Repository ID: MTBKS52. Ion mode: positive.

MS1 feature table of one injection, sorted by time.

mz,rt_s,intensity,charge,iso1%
434.241,855,3.2e1,-,-
801.417,855,2.9e1,-,-
254.085,855,2.8e1,-,-
760.382,855,2.8e1,-,-
1579.787,855,2.8e1,-,-
1123.607,855,2.2e1,-,-
871.328,855,2.1e1,-,-
386.183,856,4.6e1,2,58
869.304,856,4.5e1,-,-
1478.840,856,4.3e1,-,-
561.322,856,4.2e1,-,-
574.391,856,3.4e1,-,-
742.915,856,2.5e1,-,-
1422.900,856,2.2e1,-,-
562.322,856,3.1e1,-,-
832.287,856,3.1e1,-,-
833.283,856,3.0e1,-,-
1480.862,856,2.8e1,-,-
660.452,857,3.8e1,-,-
245.221,857,3.5e1,-,-
407.257,857,2.3e1,-,-
355.280,857,7.2e1,-,-
167.104,857,5.0e1,-,-
365.243,857,4.5e1,-,-
654.407,857,3.2e1,-,-
343.223,857,2.8e1,-,-
264.234,857,2.5e1,-,-
547.394,857,2.2e1,-,-
317.205,858,6.3e1,-,-
765.386,858,5.7e1,-,-
561.834,858,2.8e1,2,111
673.409,858,9.1e1,-,-
573.389,858,8.8e1,-,-
597.396,858,7.5e1,-,-
742.486,858,6.2e1,-,-
598.392,858,5.4e1,-,-
245.227,858,5.0e1,-,-
269.174,858,4.6e1,-,-
655.398,858,4.5e1,-,-
631.395,858,4.4e1,-,-
181.119,858,3.6e1,-,-
417.244,858,3.6e1,-,-
291.196,858,2.6e1,-,-
642.440,858,2.4e1,-,-
141.980,859,4.1e1,-,-
640.422,859,3.9e1,-,-
563.376,859,3.9e1,-,-
299.198,859,2.9e1,-,-
689.396,859,2.4e1,-,-
233.151,859,3.2e1,-,-
443.321,859,2.1e1,-,-
315.191,859,2.1e1,-,-
317.210,860,5.2e1,-,-
100.011,860,2.6e1,-,-
273.178,860,2.2e1,-,-
142.989,863,2.2e1,-,-
186.980,864,3.5e1,-,-
140.992,865,4.3e1,-,-
448.252,865,4.2e1,1,32
613.217,866,2.9e1,-,-
617.423,866,3.8e1,-,-
599.397,866,3.4e1,-,-
245.879,866,2.2e1,-,-
355.275,866,2.0e1,-,-
141.984,867,4.6e1,-,-
601.406,867,2.1e1,-,-
112.515,867,3.4e1,-,-
633.404,867,3.0e1,-,-
145.954,869,2.8e1,-,-
369.184,869,2.5e1,-,-
367.188,869,4.7e1,-,-
613.205,869,3.5e1,-,-
466.257,870,5.5e1,-,-
417.236,870,2.1e1,-,-
223.990,870,2.1e1,-,-
615.212,870,2.0e1,-,-
284.907,871,2.2e1,-,-
101.068,871,2.2e1,-,-
142.991,871,2.1e1,-,-
243.881,871,4.1e1,-,-
705.447,871,3.0e1,-,-
539.182,872,8.1e1,1,38
723.458,872,2.3e1,-,-
115.964,873,3.3e1,-,-
540.551,873,2.0e1,-,-
184.987,873,5.9e1,-,-
578.562,873,2.0e1,-,-
506.255,874,4.1e1,-,-
763.456,874,7.3e1,-,-
758.491,875,2.0e1,-,-
271.095,875,3.0e1,-,-
186.976,875,3.0e1,-,-
520.482,875,2.5e1,-,-
182.963,876,2.4e1,-,-
613.217,876,3.6e1,-,-
270.094,877,6.1e1,-,-
312.263,878,2.5e1,-,-
186.980,878,3.1e1,-,-
448.250,879,8.3e1,-,-
616.404,879,2.1e1,-,-
682.360,880,8.4e1,-,-
654.320,880,8.0e1,-,-
673.428,880,6.4e1,-,-
601.417,880,4.2e1,-,-
633.415,880,3.6e1,-,-
724.373,880,3.5e1,-,-
668.346,880,2.7e1,-,-
584.421,880,2.3e1,-,-
647.378,880,2.3e1,-,-
701.829,880,2.1e1,-,-
618.581,880,2.1e1,-,-
314.272,881,4.6e1,-,-
618.419,881,4.3e1,-,-
737.909,881,3.5e1,-,-
335.254,881,3.0e1,-,-
602.408,881,2.2e1,-,-
706.372,881,2.2e1,-,-
284.912,881,2.0e1,-,-
626.326,881,2.0e1,-,-
310.089,881,2.0e1,-,-
547.395,881,8.7e1,-,-
617.418,881,6.4e1,-,-
738.398,881,5.3e1,-,-
600.412,881,5.1e1,-,-
269.173,881,5.0e1,-,-
384.180,881,4.8e1,-,-
811.364,881,4.3e1,-,-
383.682,881,3.9e1,-,-
754.501,881,3.7e1,1,57
813.366,881,3.2e1,-,-
911.295,881,3.0e1,-,-
485.291,881,2.9e1,-,-
417.237,881,2.2e1,-,-
634.407,881,2.1e1,-,-
625.313,882,5.8e1,-,-
223.984,882,2.5e1,-,-
506.461,882,2.1e1,-,-
271.090,882,4.0e1,-,-
705.389,882,3.7e1,-,-
692.440,882,3.1e1,-,-
624.308,882,3.0e1,-,-
483.266,883,3.7e1,-,-
531.397,883,3.8e1,-,-
578.557,883,2.1e1,-,-
625.811,883,2.0e1,-,-
606.586,883,2.0e1,-,-
566.556,884,2.2e1,-,-
290.608,884,2.2e1,-,-
613.211,884,2.2e1,-,-
620.593,885,2.4e1,-,-
431.219,885,2.2e1,-,-
662.653,885,2.1e1,-,-
540.191,885,3.3e1,-,-
601.424,885,2.5e1,-,-
566.566,885,2.0e1,-,-
691.437,886,5.6e1,-,-
508.488,886,2.4e1,-,-
449.263,886,3.5e1,-,-
559.403,886,2.5e1,-,-
312.258,887,3.0e1,-,-
245.876,887,3.0e1,-,-
559.391,887,2.9e1,-,-
580.574,887,2.7e1,-,-
433.228,887,2.1e1,-,-
743.429,887,8.7e1,1,36
506.247,887,6.1e1,-,-
384.173,887,2.9e1,-,-
494.463,887,2.7e1,1,48
590.550,887,2.2e1,-,-
550.522,887,2.1e1,-,-
509.414,888,7.3e1,-,-
868.548,888,3.7e1,-,-
527.432,888,3.2e1,-,-
376.318,888,2.5e1,-,-
454.224,888,5.6e1,-,-
540.549,888,2.1e1,-,-
291.607,888,2.0e1,-,-
967.544,889,2.3e1,-,-
767.450,889,3.1e1,-,-
454.715,889,2.3e1,-,-
270.094,890,6.6e1,-,-
540.184,890,3.8e1,-,-
271.090,890,3.3e1,-,-
606.580,890,3.0e1,-,-
636.642,890,2.6e1,-,-
566.556,890,2.4e1,-,-
518.458,890,2.2e1,-,-
634.627,890,2.6e1,-,-
574.529,890,2.3e1,-,-
223.988,890,2.0e1,-,-
302.974,891,4.3e1,-,-
594.594,891,3.0e1,-,-
568.566,891,2.1e1,-,-
641.128,891,2.1e1,-,-
610.619,891,2.0e1,-,-
524.508,891,2.6e1,-,-
615.393,891,2.5e1,-,-
506.253,892,7.0e1,-,-
617.412,892,3.8e1,1,51
186.980,892,3.5e1,-,-
